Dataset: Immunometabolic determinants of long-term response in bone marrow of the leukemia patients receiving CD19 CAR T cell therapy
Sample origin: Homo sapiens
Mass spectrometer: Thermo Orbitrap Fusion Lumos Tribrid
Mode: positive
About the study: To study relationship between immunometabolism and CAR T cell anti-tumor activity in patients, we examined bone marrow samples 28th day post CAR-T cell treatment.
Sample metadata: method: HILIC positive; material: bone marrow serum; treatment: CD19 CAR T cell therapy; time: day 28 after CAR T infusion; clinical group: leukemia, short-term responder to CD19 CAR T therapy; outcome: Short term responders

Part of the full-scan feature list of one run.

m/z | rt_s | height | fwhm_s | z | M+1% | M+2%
99.0423 | 249 | 2.8e5 | 7 | - | - | -
249.1071 | 250 | 9.1e5 | 18 | - | - | -
633.3986 | 250 | 6.1e5 | 23 | - | - | -
327.0504 | 250 | 6.0e5 | 20 | - | - | -
289.0470 | 251 | 9.3e5 | 24 | - | - | -
635.4141 | 251 | 5.6e5 | 22 | - | - | -
172.1194 | 251 | 3.1e5 | 21 | - | - | -
228.1221 | 252 | 1.9e6 | 19 | - | - | -
86.0712 | 252 | 8.2e5 | 20 | - | - | -
72.0443 | 252 | 2.7e5 | 6 | - | - | -
178.2882 | 252 | 1.8e6 | 3 | - | - | -
130.0611 | 252 | 3.3e5 | 10 | - | - | -
217.1048 | 253 | 4.8e5 | 6 | - | - | -
114.0762 | 253 | 1.7e6 | 15 | - | - | -
116.0726 | 253 | 9.2e5 | 18 | - | - | -
610.4017 | 253 | 7.8e5 | 19 | - | - | -
217.0146 | 253 | 2.6e5 | 12 | - | - | -
759.5718 | 253 | 2.5e5 | 14 | - | - | -
114.0861 | 254 | 5.9e5 | 14 | - | - | -
638.4339 | 254 | 2.5e5 | 5 | - | - | -
114.0811 | 255 | 8.0e5 | 17 | - | - | -
114.0996 | 255 | 3.4e5 | 5 | - | - | -
438.3789 | 255 | 2.5e5 | 42 | - | - | -
115.3865 | 255 | 3.8e5 | 5 | - | - | -
115.0739 | 255 | 3.2e5 | 10 | - | - | -
178.2902 | 256 | 1.3e6 | 3 | - | - | -
129.0658 | 257 | 9.1e5 | 7 | - | - | -
255.1451 | 257 | 3.0e5 | 12 | - | - | -
156.1383 | 258 | 3.5e5 | 19 | - | - | -
102.0913 | 259 | 3.5e5 | 10 | - | - | -
138.0521 | 259 | 1.9e5 | 8 | - | - | -
170.1176 | 259 | 1.8e5 | 5 | - | - | -
124.0757 | 259 | 1.8e5 | 28 | - | - | -
137.0517 | 259 | 7.8e5 | 12 | - | - | -
154.0611 | 259 | 7.2e5 | 10 | - | - | -
137.0532 | 259 | 5.4e5 | 4 | - | - | -
499.3851 | 259 | 3.0e5 | 8 | - | - | -
83.0603 | 260 | 1.7e6 | 5 | - | - | -
142.0862 | 260 | 1.5e6 | 18 | - | - | -
112.0506 | 260 | 9.5e5 | 10 | - | - | -
286.1037 | 260 | 5.4e5 | 8 | - | - | -
154.0724 | 260 | 2.9e5 | 9 | - | - | -
264.1758 | 260 | 2.8e5 | 5 | - | - | -
129.0658 | 261 | 1.4e6 | 4 | - | - | -
273.0845 | 261 | 5.9e5 | 8 | - | - | -
121.0648 | 261 | 3.6e5 | 53 | - | - | -
91.0542 | 261 | 3.4e5 | 15 | - | - | -
461.2071 | 261 | 2.2e5 | 29 | - | - | -
180.1019 | 261 | 2.1e5 | 27 | - | - | -
394.3528 | 261 | 1.8e5 | 8 | - | - | -
138.0427 | 261 | 1.4e6 | 10 | - | - | -
122.0712 | 261 | 9.5e5 | 12 | - | - | -
306.0054 | 261 | 9.1e5 | 10 | 1 | 17 | -
126.0913 | 261 | 3.6e5 | 13 | - | - | -
362.1574 | 261 | 2.8e5 | 38 | - | - | -
129.0658 | 263 | 1.4e6 | 2 | - | - | -
159.0277 | 263 | 1.2e6 | 10 | - | - | -
110.0349 | 263 | 3.0e5 | 12 | - | - | -
277.1546 | 263 | 2.2e5 | 17 | - | - | -
371.1674 | 263 | 2.1e5 | 15 | - | - | -
83.0603 | 263 | 2.0e6 | 4 | 1 | 7 | -
139.0499 | 263 | 2.8e5 | 9 | - | - | -
177.0911 | 263 | 2.4e5 | 6 | - | - | -
97.0760 | 264 | 9.2e5 | 6 | - | - | -
280.1366 | 264 | 5.2e5 | 38 | - | - | -
232.9982 | 264 | 1.8e5 | 35 | - | - | -
219.0570 | 264 | 1.8e5 | 12 | - | - | -
532.2515 | 264 | 1.9e6 | 50 | - | - | -
137.0485 | 264 | 8.2e5 | 12 | - | - | -
108.0556 | 265 | 1.0e6 | 10 | - | - | -
285.0945 | 265 | 8.0e5 | 13 | - | - | -
663.4535 | 265 | 3.6e5 | 51 | - | - | -
280.1543 | 265 | 3.0e5 | 29 | - | - | -
99.0552 | 266 | 4.9e5 | 50 | - | - | -
209.1536 | 266 | 3.9e5 | 28 | - | - | -
322.2954 | 266 | 3.1e5 | 47 | - | - | -
289.2570 | 266 | 2.8e5 | 36 | - | - | -
336.3262 | 266 | 2.6e5 | 40 | - | - | -
354.3367 | 266 | 1.8e5 | 8 | - | - | -
129.0658 | 266 | 1.4e6 | 5 | - | - | -
95.0855 | 266 | 3.6e5 | 22 | - | - | -
96.0443 | 266 | 3.6e5 | 23 | - | - | -
264.1754 | 266 | 3.1e5 | 6 | - | - | -
395.2063 | 266 | 3.0e5 | 36 | - | - | -
295.1373 | 266 | 2.3e5 | 29 | - | - | -
230.1751 | 266 | 1.9e5 | 4 | - | - | -
149.0961 | 267 | 1.2e6 | 43 | - | - | -
81.0447 | 267 | 8.6e5 | 12 | - | - | -
162.0662 | 267 | 7.1e5 | 40 | - | - | -
244.1908 | 267 | 5.9e5 | 44 | - | - | -
490.2803 | 267 | 4.6e5 | 38 | - | - | -
222.1126 | 267 | 4.0e5 | 17 | - | - | -
101.1073 | 267 | 3.2e5 | 26 | - | - | -
191.1543 | 267 | 3.0e5 | 10 | - | - | -
605.2766 | 267 | 2.4e5 | 29 | - | - | -
267.1423 | 267 | 2.2e5 | 15 | - | - | -
537.1914 | 267 | 1.9e5 | 8 | - | - | -
130.0864 | 267 | 1.9e5 | 18 | - | - | -
191.0703 | 267 | 1.8e5 | 30 | - | - | -
128.1069 | 267 | 3.8e5 | 38 | - | - | -
261.1599 | 267 | 3.0e5 | 34 | - | - | -
170.1175 | 267 | 2.3e5 | 41 | - | - | -
680.4811 | 267 | 2.1e5 | 3 | - | - | -
150.1125 | 267 | 2.0e5 | 16 | - | - | -
229.0038 | 268 | 8.4e5 | 31 | - | - | -
352.3209 | 268 | 4.3e5 | 44 | - | - | -
208.1696 | 268 | 3.3e5 | 40 | - | - | -
196.1259 | 268 | 2.3e5 | 5 | - | - | -
268.9985 | 268 | 2.0e5 | 8 | - | - | -
282.0972 | 268 | 6.3e5 | 47 | - | - | -
95.0603 | 268 | 4.1e5 | 37 | - | - | -
126.0742 | 268 | 2.5e5 | 13 | - | - | -
186.9942 | 268 | 1.9e5 | 21 | - | - | -
350.1576 | 269 | 3.5e5 | 33 | - | - | -
378.1699 | 269 | 3.5e5 | 35 | - | - | -
550.3866 | 269 | 1.8e5 | 9 | - | - | -
129.0658 | 270 | 1.2e6 | 3 | - | - | -
207.0587 | 270 | 8.3e5 | 29 | - | - | -
198.0622 | 270 | 6.4e5 | 15 | - | - | -
250.0253 | 270 | 2.6e5 | 40 | - | - | -
87.0440 | 270 | 2.3e5 | 28 | - | - | -
218.1540 | 270 | 2.0e5 | 15 | - | - | -
394.3525 | 270 | 2.0e5 | 3 | - | - | -
83.0603 | 270 | 2.1e6 | 3 | - | - | -
117.1103 | 270 | 4.2e5 | 9 | - | - | -
452.3950 | 270 | 1.9e5 | 8 | - | - | -
178.0710 | 270 | 1.8e5 | 4 | - | - | -
81.0447 | 271 | 9.2e5 | 4 | - | - | -
380.1680 | 271 | 5.2e5 | 26 | - | - | -
230.1401 | 271 | 3.6e5 | 50 | - | - | -
336.3109 | 271 | 2.7e5 | 41 | - | - | -
579.2568 | 271 | 2.4e5 | 15 | - | - | -
211.9929 | 271 | 2.1e5 | 23 | - | - | -
149.0709 | 271 | 1.9e5 | 12 | - | - | -
108.0556 | 271 | 1.9e6 | 6 | - | - | -
165.1134 | 271 | 5.4e5 | 46 | - | - | -
152.0706 | 271 | 5.3e5 | 31 | - | - | -
372.3107 | 271 | 2.7e5 | 23 | - | - | -
109.1012 | 271 | 2.4e5 | 17 | - | - | -
212.1645 | 271 | 2.2e5 | 42 | - | - | -
572.3700 | 271 | 1.9e5 | 12 | - | - | -
299.1239 | 271 | 1.9e5 | 7 | - | - | -
130.0651 | 271 | 1.8e5 | 25 | - | - | -
97.0760 | 272 | 9.1e5 | 16 | - | - | -
338.1582 | 272 | 2.2e5 | 32 | - | - | -
83.0603 | 273 | 2.2e6 | 2 | - | - | -
606.2847 | 273 | 2.5e5 | 18 | - | - | -
225.1347 | 273 | 2.2e5 | 42 | - | - | -
112.0505 | 273 | 9.0e5 | 12 | - | - | -
484.2542 | 273 | 5.8e5 | 17 | - | - | -
258.1087 | 273 | 4.3e5 | 12 | - | - | -
363.1803 | 273 | 2.3e5 | 14 | - | - | -
106.0400 | 273 | 2.3e5 | 35 | - | - | -
210.0091 | 273 | 2.1e5 | 26 | - | - | -
288.2535 | 274 | 1.3e6 | 43 | - | - | -
228.1960 | 274 | 1.0e6 | 44 | 1 | 17 | -
178.2875 | 274 | 8.6e5 | 11 | - | - | -
370.2952 | 274 | 6.9e5 | 23 | - | - | -
97.0396 | 274 | 6.5e5 | 16 | - | - | -
218.1541 | 274 | 2.4e5 | 26 | - | - | -
482.4051 | 274 | 2.1e5 | 17 | - | - | -
506.2746 | 274 | 2.0e5 | 6 | - | - | -
266.1387 | 274 | 1.1e6 | 45 | 1 | 20 | -
266.1656 | 274 | 6.8e5 | 40 | - | - | -
253.1046 | 274 | 5.2e5 | 38 | - | - | -
400.2542 | 274 | 4.6e5 | 36 | - | - | -
191.1430 | 274 | 2.1e5 | 17 | - | - | -
279.1421 | 275 | 4.0e5 | 47 | - | - | -
147.0553 | 275 | 3.9e5 | 33 | - | - | -
264.1429 | 275 | 3.5e5 | 29 | - | - | -
137.0709 | 275 | 3.0e5 | 44 | - | - | -
102.1277 | 275 | 1.2e6 | 8 | - | - | -
294.1339 | 275 | 1.1e6 | 48 | - | - | -
262.1439 | 275 | 4.9e5 | 33 | - | - | -
100.0757 | 275 | 3.8e5 | 28 | - | - | -
123.0804 | 275 | 3.5e5 | 37 | - | - | -
80.0495 | 275 | 2.1e5 | 8 | - | - | -
145.0760 | 276 | 4.0e5 | 55 | - | - | -
264.1464 | 276 | 2.5e5 | 12 | - | - | -
108.0556 | 277 | 2.1e6 | 3 | - | - | -
203.0620 | 277 | 4.3e5 | 41 | - | - | -
205.1335 | 277 | 2.6e5 | 47 | - | - | -
97.0396 | 277 | 8.7e5 | 3 | - | - | -
74.0600 | 277 | 6.3e5 | 44 | - | - | -
234.0432 | 277 | 5.2e5 | 15 | - | - | -
328.1099 | 277 | 3.1e5 | 43 | - | - | -
102.1276 | 278 | 1.5e6 | 3 | 1 | 10 | -
122.0712 | 278 | 1.2e6 | 11 | - | - | -
226.1803 | 278 | 1.1e6 | 41 | - | - | -
173.0709 | 278 | 5.3e5 | 39 | - | - | -
112.0757 | 278 | 4.6e5 | 31 | - | - | -
148.0968 | 278 | 3.7e5 | 52 | - | - | -
305.2688 | 278 | 3.2e5 | 56 | - | - | -
198.1852 | 278 | 2.5e5 | 36 | - | - | -
227.2007 | 278 | 2.6e5 | 17 | - | - | -
506.3598 | 278 | 2.3e5 | 12 | - | - | -
214.9876 | 278 | 1.8e5 | 16 | - | - | -
253.0206 | 279 | 3.3e5 | 21 | - | - | -
178.2893 | 280 | 9.9e5 | 4 | - | - | -
113.0458 | 280 | 3.3e5 | 25 | - | - | -
271.0144 | 280 | 2.2e5 | 8 | - | - | -
578.2544 | 280 | 7.0e5 | 36 | - | - | -
575.2560 | 280 | 2.2e5 | 18 | - | - | -
143.0815 | 280 | 1.8e5 | 5 | - | - | -
228.0198 | 281 | 4.7e5 | 41 | - | - | -
319.2844 | 281 | 2.8e5 | 43 | - | - | -
292.1182 | 281 | 2.7e5 | 35 | - | - | -
301.0897 | 281 | 1.8e5 | 29 | - | - | -
368.2794 | 282 | 4.8e5 | 28 | - | - | -
160.0604 | 282 | 2.0e5 | 13 | - | - | -
97.0396 | 283 | 8.9e5 | 8 | - | - | -
166.0975 | 283 | 3.7e5 | 38 | - | - | -
258.2064 | 283 | 3.4e5 | 38 | - | - | -
172.1333 | 283 | 2.5e5 | 12 | - | - | -
200.9966 | 283 | 2.2e5 | 38 | - | - | -
109.0590 | 283 | 2.1e5 | 26 | - | - | -
455.2965 | 283 | 1.8e5 | 11 | - | - | -
221.0922 | 283 | 5.0e5 | 33 | - | - | -
249.1599 | 283 | 3.0e5 | 28 | - | - | -
153.1387 | 283 | 2.1e5 | 16 | - | - | -
178.1227 | 283 | 2.0e5 | 22 | - | - | -
102.1277 | 284 | 1.3e6 | 6 | - | - | -
144.9822 | 284 | 1.2e6 | 45 | - | - | -
312.1150 | 284 | 5.7e5 | 38 | - | - | -
279.0934 | 284 | 4.5e5 | 26 | - | - | -
356.1680 | 284 | 3.6e5 | 45 | - | - | -
446.1808 | 284 | 2.6e5 | 35 | - | - | -
276.1960 | 284 | 2.4e5 | 24 | - | - | -
550.6289 | 284 | 2.2e5 | 8 | - | - | -
81.0699 | 284 | 2.2e5 | 17 | - | - | -
210.1602 | 284 | 2.1e5 | 30 | - | - | -
127.0501 | 284 | 1.8e5 | 17 | - | - | -
178.2898 | 284 | 9.5e5 | 5 | - | - | -
533.2547 | 284 | 6.8e5 | 48 | - | - | -
394.3527 | 284 | 2.3e5 | 18 | - | - | -
308.2797 | 285 | 4.1e5 | 39 | - | - | -
135.0440 | 285 | 2.5e5 | 15 | - | - | -
268.9985 | 285 | 2.4e5 | 11 | - | - | -
512.3614 | 286 | 1.9e5 | 9 | - | - | -
302.1753 | 287 | 4.7e5 | 14 | - | - | -
281.0704 | 287 | 2.7e5 | 14 | - | - | -
148.1121 | 287 | 2.1e5 | 13 | - | - | -
138.0913 | 288 | 3.5e5 | 51 | - | - | -
344.2277 | 288 | 2.4e5 | 39 | - | - | -
482.2938 | 288 | 2.4e5 | 20 | - | - | -
104.9923 | 288 | 2.6e5 | 6 | - | - | -
150.1125 | 288 | 1.8e5 | 26 | - | - | -
178.2871 | 289 | 8.9e5 | 5 | - | - | -
199.0012 | 289 | 4.9e5 | 53 | - | - | -
506.3594 | 289 | 2.5e5 | 11 | - | - | -
109.0760 | 289 | 2.2e5 | 28 | - | - | -
277.1547 | 289 | 2.1e5 | 14 | - | - | -
161.0709 | 289 | 6.3e5 | 22 | - | - | -
702.5629 | 289 | 3.0e5 | 22 | - | - | -
571.3581 | 290 | 3.0e5 | 20 | - | - | -
74.0982 | 290 | 2.2e5 | 10 | - | - | -
201.0465 | 291 | 5.1e5 | 9 | - | - | -
163.0502 | 291 | 3.1e5 | 19 | - | - | -
74.0977 | 291 | 2.0e5 | 19 | - | - | -
81.0447 | 291 | 1.2e6 | 17 | - | - | -
97.0396 | 291 | 1.0e6 | 6 | - | - | -
291.2533 | 291 | 5.9e5 | 47 | - | - | -
517.3307 | 291 | 3.9e5 | 15 | - | - | -
147.0804 | 291 | 3.1e5 | 55 | - | - | -
106.0862 | 291 | 2.7e5 | 13 | - | - | -
97.0648 | 291 | 2.5e5 | 7 | - | - | -
274.2741 | 292 | 3.5e5 | 18 | - | - | -
248.1282 | 292 | 2.8e5 | 41 | - | - | -
290.2692 | 292 | 2.5e5 | 33 | - | - | -
264.1759 | 292 | 2.4e5 | 7 | - | - | -
482.4049 | 292 | 2.4e5 | 15 | - | - | -
347.1334 | 292 | 2.0e5 | 9 | - | - | -
97.0760 | 292 | 9.4e5 | 37 | - | - | -
218.0925 | 292 | 6.3e5 | 46 | - | - | -
465.2863 | 292 | 4.0e5 | 19 | - | - | -
203.0436 | 292 | 1.9e5 | 10 | - | - | -
179.1179 | 293 | 2.9e5 | 14 | - | - | -
176.1281 | 293 | 2.4e5 | 8 | - | - | -
247.0884 | 293 | 2.4e5 | 19 | - | - | -
186.2217 | 293 | 2.0e5 | 26 | - | - | -
221.1368 | 293 | 2.0e5 | 6 | - | - | -
113.0709 | 293 | 1.8e5 | 3 | - | - | -
345.1365 | 293 | 5.3e5 | 9 | - | - | -
177.1387 | 293 | 3.6e5 | 27 | - | - | -
81.0447 | 294 | 1.3e6 | 4 | - | - | -
464.2828 | 294 | 1.3e6 | 16 | - | - | -
171.1492 | 294 | 5.2e5 | 62 | - | - | -
356.2796 | 294 | 4.3e5 | 10 | - | - | -
481.3485 | 294 | 4.0e5 | 16 | - | - | -
118.0651 | 294 | 3.9e5 | 58 | - | - | -
181.0285 | 294 | 2.5e5 | 21 | - | - | -
80.0495 | 294 | 2.5e5 | 10 | - | - | -
139.1229 | 295 | 1.1e6 | 66 | - | - | -
310.1553 | 295 | 4.8e5 | 12 | - | - | -
500.3042 | 295 | 3.9e5 | 16 | - | - | -
176.0706 | 295 | 3.4e5 | 13 | - | - | -
200.2372 | 295 | 2.2e5 | 15 | - | - | -
242.2843 | 295 | 2.0e5 | 27 | - | - | -
142.0862 | 295 | 1.8e5 | 7 | - | - | -
102.1277 | 295 | 1.7e6 | 13 | - | - | -
152.0473 | 295 | 3.4e5 | 11 | - | - | -
480.3449 | 296 | 1.4e6 | 17 | - | - | -
454.3891 | 296 | 2.5e5 | 5 | - | - | -
178.2900 | 296 | 1.2e6 | 6 | - | - | -
731.6053 | 296 | 1.9e5 | 7 | - | - | -
97.0396 | 297 | 1.2e6 | 2 | - | - | -
165.1386 | 297 | 1.9e5 | 29 | - | - | -
256.2999 | 297 | 6.1e5 | 35 | - | - | -
496.4191 | 297 | 2.8e5 | 21 | - | - | -
261.1598 | 297 | 2.3e5 | 7 | - | - | -
137.1073 | 297 | 2.1e5 | 24 | - | - | -
572.3700 | 298 | 2.2e5 | 26 | - | - | -
424.3631 | 298 | 1.8e5 | 4 | - | - | -
496.2730 | 299 | 2.8e5 | 7 | - | - | -
300.2019 | 299 | 2.5e5 | 13 | - | - | -
104.9923 | 299 | 2.0e5 | 9 | - | - | -
97.0647 | 299 | 1.9e5 | 3 | - | - | -
226.0824 | 299 | 1.5e6 | 15 | - | - | -
88.0757 | 299 | 9.1e5 | 64 | - | - | -
202.2165 | 299 | 8.8e5 | 47 | - | - | -
335.2793 | 299 | 4.4e5 | 40 | - | - | -
548.3669 | 299 | 4.4e5 | 28 | - | - | -
425.0836 | 299 | 4.4e5 | 13 | - | - | -
729.5903 | 299 | 2.3e5 | 8 | - | - | -
172.1332 | 299 | 2.0e5 | 9 | - | - | -
97.0396 | 300 | 1.4e6 | 14 | - | - | -
112.0505 | 300 | 7.9e5 | 12 | - | - | -
111.0916 | 300 | 4.2e5 | 45 | - | - | -
416.2644 | 300 | 3.6e5 | 16 | - | - | -
550.3861 | 300 | 3.1e5 | 21 | - | - | -
128.0706 | 300 | 2.6e5 | 45 | - | - | -
213.1134 | 300 | 2.4e5 | 18 | - | - | -
438.3785 | 300 | 2.3e5 | 3 | - | - | -
218.2116 | 300 | 1.9e5 | 9 | - | - | -
186.1855 | 300 | 1.8e5 | 4 | - | - | -
448.3419 | 300 | 4.1e5 | 4 | - | - | -
191.0703 | 300 | 1.8e5 | 8 | - | - | -
90.0549 | 301 | 4.1e5 | 28 | - | - | -
450.3574 | 301 | 3.6e5 | 4 | - | - | -
760.5841 | 301 | 2.7e5 | 8 | - | - | -
87.0917 | 301 | 2.5e5 | 13 | - | - | -
484.3306 | 301 | 2.1e5 | 5 | - | - | -
87.0440 | 301 | 1.8e5 | 14 | - | - | -
88.1121 | 301 | 1.8e5 | 8 | - | - | -
344.2795 | 302 | 9.2e5 | 20 | 1 | 28 | -
178.2910 | 302 | 8.8e5 | 5 | - | - | -
152.1070 | 302 | 3.0e5 | 15 | - | - | -
345.1267 | 302 | 2.8e5 | 9 | - | - | -
130.0862 | 302 | 2.3e5 | 6 | - | - | -
207.1239 | 302 | 2.3e5 | 28 | - | - | -
527.2957 | 302 | 1.9e5 | 38 | - | - | -
196.1260 | 302 | 1.9e5 | 9 | - | - | -
115.1229 | 303 | 2.8e5 | 14 | - | - | -
130.1590 | 303 | 1.2e6 | 43 | - | - | -
352.3059 | 303 | 3.8e5 | 50 | - | - | -
414.3576 | 303 | 3.8e5 | 5 | - | - | -
219.1744 | 303 | 3.5e5 | 13 | - | - | -
158.1289 | 303 | 3.0e5 | 6 | - | - | -
702.5627 | 303 | 2.2e5 | 7 | - | - | -
92.0369 | 304 | 2.5e5 | 36 | - | - | -
568.3394 | 305 | 1.4e6 | 39 | 1 | 36 | -
675.5433 | 305 | 3.8e5 | 7 | - | - | -
566.3212 | 305 | 3.0e5 | 10 | - | - | -
214.2529 | 305 | 2.5e5 | 25 | - | - | -
230.2479 | 305 | 2.3e5 | 5 | - | - | -
131.0927 | 305 | 2.1e5 | 5 | - | - | -
178.2876 | 305 | 1.7e6 | 2 | - | - | -
108.0807 | 305 | 1.1e6 | 7 | - | - | -
152.0472 | 305 | 3.2e5 | 6 | - | - | -
242.2228 | 306 | 4.1e5 | 12 | - | - | -
455.2964 | 306 | 2.5e5 | 17 | - | - | -
438.2980 | 306 | 2.5e5 | 4 | - | - | -
104.1069 | 306 | 1.1e6 | 35 | - | - | -
174.1026 | 307 | 6.2e5 | 7 | - | - | -
422.3266 | 307 | 4.4e5 | 6 | - | - | -
340.2483 | 307 | 3.7e5 | 7 | - | - | -
140.0018 | 307 | 3.2e5 | 12 | - | - | -
277.1914 | 307 | 2.5e5 | 6 | - | - | -
213.1130 | 307 | 1.9e5 | 3 | - | - | -
511.3585 | 307 | 1.3e6 | 20 | - | - | -
271.0926 | 307 | 4.6e5 | 13 | - | - | -
582.4237 | 307 | 2.4e5 | 7 | - | - | -
100.1121 | 307 | 1.8e5 | 3 | - | - | -
785.6520 | 308 | 1.3e6 | 6 | 1 | 47 | -
337.2737 | 308 | 4.2e5 | 24 | - | - | -
157.1700 | 308 | 2.9e5 | 7 | - | - | -
99.0916 | 308 | 2.4e5 | 21 | - | - | -
787.6656 | 309 | 5.6e5 | 7 | 1 | 39 | -
386.3264 | 309 | 2.7e5 | 3 | - | - | -
224.1759 | 309 | 2.3e5 | 22 | - | - | -
118.0862 | 309 | 4.4e5 | 16 | - | - | -
196.1809 | 309 | 2.0e5 | 5 | - | - | -
178.2873 | 310 | 2.0e6 | 3 | - | - | -
181.0721 | 310 | 1.1e6 | 9 | - | - | -
394.2950 | 310 | 1.0e6 | 5 | - | - | -
578.3926 | 310 | 7.0e5 | 7 | - | - | -
396.3110 | 310 | 6.2e5 | 5 | 1 | 36 | -
479.3317 | 310 | 5.1e5 | 8 | - | - | -
339.2892 | 310 | 3.6e5 | 13 | - | - | -
299.1621 | 310 | 3.0e5 | 28 | - | - | -
